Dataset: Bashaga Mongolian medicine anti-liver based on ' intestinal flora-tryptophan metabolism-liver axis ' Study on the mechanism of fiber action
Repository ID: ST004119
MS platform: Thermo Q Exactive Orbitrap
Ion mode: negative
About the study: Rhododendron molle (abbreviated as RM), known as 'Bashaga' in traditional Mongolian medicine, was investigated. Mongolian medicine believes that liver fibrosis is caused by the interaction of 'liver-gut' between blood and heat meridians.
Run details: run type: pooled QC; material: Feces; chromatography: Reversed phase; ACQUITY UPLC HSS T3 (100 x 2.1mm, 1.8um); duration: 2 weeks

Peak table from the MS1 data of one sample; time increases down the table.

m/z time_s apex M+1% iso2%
482.2609 224 2.4e5 - -
507.2968 224 2.2e5 - -
257.1758 224 1.8e5 - -
419.0809 224 1.6e5 - -
299.1290 224 1.5e5 - -
445.2263 224 1.4e5 - -
599.2133 224 1.3e5 - -
197.1177 224 1.2e5 - -
228.0747 224 1.2e5 - -
491.2644 224 1.1e5 - -
481.2807 224 1.1e5 - -
176.0345 224 1.0e5 - -
463.2909 224 1.0e5 - -
355.2493 224 8.8e4 - -
155.1068 227 5.0e5 - -
227.0921 227 4.6e5 - -
485.2215 227 4.3e5 - -
377.1245 227 3.2e5 - -
537.3434 227 2.7e5 43 -
581.1662 227 2.4e5 - -
407.3006 227 1.7e5 - -
525.3434 227 1.6e5 - -
387.2034 227 9.1e4 - -
321.1376 227 8.4e4 - -
132.8667 229 4.9e5 - -
351.1118 229 4.4e5 - -
267.1603 229 4.4e5 - -
443.3127 229 4.2e5 - -
363.2388 229 3.4e5 - -
351.2178 229 3.4e5 - -
509.3121 229 3.3e5 - -
325.2022 229 3.2e5 - -
430.2269 229 3.2e5 - -
134.8639 229 3.1e5 - -
419.2439 229 3.0e5 - -
344.1504 229 3.0e5 - -
633.2931 229 2.7e5 44 -
145.0860 229 2.4e5 - -
429.2517 229 2.2e5 - -
477.2858 229 2.2e5 49 -
